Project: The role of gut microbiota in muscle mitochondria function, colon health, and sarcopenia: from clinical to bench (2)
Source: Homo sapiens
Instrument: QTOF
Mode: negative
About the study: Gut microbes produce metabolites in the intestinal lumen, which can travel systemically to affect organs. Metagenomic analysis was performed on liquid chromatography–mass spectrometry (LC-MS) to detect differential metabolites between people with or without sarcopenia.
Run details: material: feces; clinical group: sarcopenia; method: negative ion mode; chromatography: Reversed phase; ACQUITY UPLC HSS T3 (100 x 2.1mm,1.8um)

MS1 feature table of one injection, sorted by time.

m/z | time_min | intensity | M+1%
454.280 | 7.07 | 6.0e2 | -
449.243 | 7.07 | 5.9e2 | -
578.180 | 7.07 | 5.5e2 | -
555.128 | 7.07 | 4.3e2 | -
483.294 | 7.07 | 4.0e2 | -
476.262 | 7.08 | 9.8e2 | -
589.302 | 7.08 | 8.8e2 | 38
552.125 | 7.08 | 7.8e2 | -
473.286 | 7.08 | 6.4e2 | -
573.194 | 7.08 | 4.1e2 | -
553.319 | 7.09 | 1.1e3 | 38
509.309 | 7.09 | 5.4e2 | -
565.177 | 7.10 | 5.1e2 | -
519.107 | 7.11 | 1.4e3 | -
384.090 | 7.11 | 1.3e3 | -
627.293 | 7.11 | 6.7e2 | -
678.308 | 7.11 | 6.2e2 | -
983.990 | 7.11 | 4.1e2 | -
547.327 | 7.11 | 3.9e2 | -
530.151 | 7.11 | 3.8e2 | -
1063.563 | 7.11 | 3.7e2 | -
615.312 | 7.12 | 7.1e2 | -
327.217 | 7.12 | 6.8e2 | -
671.291 | 7.12 | 4.8e2 | -
691.301 | 7.12 | 4.4e2 | -
693.258 | 7.12 | 3.9e2 | -
469.315 | 7.12 | 3.9e2 | -
623.307 | 7.12 | 3.7e2 | -
694.271 | 7.12 | 3.1e2 | -
1065.578 | 7.13 | 6.6e2 | 68
673.306 | 7.13 | 4.9e2 | -
514.337 | 7.13 | 4.6e2 | -
689.292 | 7.13 | 3.6e2 | -
467.209 | 7.13 | 3.6e2 | -
511.362 | 7.14 | 5.7e2 | -
529.163 | 7.14 | 4.9e2 | -
393.276 | 7.15 | 3.8e2 | -
625.320 | 7.15 | 2.9e2 | -
447.274 | 7.15 | 2.7e2 | -
448.305 | 7.16 | 6.5e2 | -
633.319 | 7.16 | 4.3e2 | -
313.237 | 7.16 | 3.9e2 | -
155.865 | 7.16 | 9.9e2 | -
356.170 | 7.16 | 7.4e2 | -
410.229 | 7.16 | 5.2e2 | -
293.175 | 7.17 | 1.5e3 | -
153.868 | 7.17 | 1.2e3 | -
511.325 | 7.17 | 7.5e2 | -
529.283 | 7.17 | 3.7e2 | -
487.236 | 7.17 | 2.9e2 | -
444.111 | 7.18 | 1.3e3 | 22
423.273 | 7.19 | 5.1e2 | -
529.866 | 7.19 | 3.2e2 | -
493.313 | 7.20 | 7.3e2 | -
224.826 | 7.20 | 3.0e2 | -
267.123 | 7.20 | 1.5e3 | -
589.301 | 7.20 | 1.3e3 | 35
652.295 | 7.20 | 3.9e2 | -
223.134 | 7.20 | 3.6e2 | -
572.340 | 7.20 | 2.6e2 | -
257.175 | 7.21 | 4.8e2 | -
491.299 | 7.22 | 3.9e2 | -
425.246 | 7.23 | 4.5e2 | -
539.356 | 7.23 | 4.2e2 | -
552.108 | 7.23 | 4.1e2 | -
550.110 | 7.23 | 3.7e2 | -
558.324 | 7.23 | 2.7e2 | -
399.219 | 7.24 | 1.3e3 | 24
194.955 | 7.24 | 2.6e2 | -
513.287 | 7.25 | 6.9e2 | -
238.077 | 7.25 | 3.1e2 | -
569.207 | 7.25 | 2.5e2 | -
297.167 | 7.28 | 5.4e2 | -
145.864 | 7.28 | 4.1e2 | -
198.907 | 7.28 | 4.1e2 | -
173.013 | 7.28 | 3.0e2 | -
169.159 | 7.29 | 7.8e2 | -
361.188 | 7.29 | 5.1e2 | -
300.142 | 7.29 | 4.8e2 | -
251.141 | 7.29 | 4.2e2 | -
211.000 | 7.29 | 3.9e2 | -
222.830 | 7.29 | 3.2e2 | -
381.170 | 7.30 | 4.7e2 | -
499.915 | 7.30 | 3.0e2 | -
360.192 | 7.31 | 1.6e3 | -
902.378 | 7.31 | 1.1e3 | 65
211.946 | 7.31 | 6.8e2 | -
544.123 | 7.31 | 5.3e2 | -
529.199 | 7.31 | 4.3e2 | -
193.815 | 7.31 | 3.6e2 | -
507.135 | 7.32 | 6.3e2 | -
270.974 | 7.32 | 4.1e2 | -
447.085 | 7.34 | 1.4e3 | -
384.090 | 7.34 | 1.2e3 | -
554.345 | 7.34 | 4.8e2 | -
225.926 | 7.35 | 1.3e3 | -
172.884 | 7.35 | 5.4e2 | -
119.947 | 7.35 | 3.5e2 | -
548.168 | 7.35 | 1.2e3 | 30
313.238 | 7.36 | 6.0e2 | -
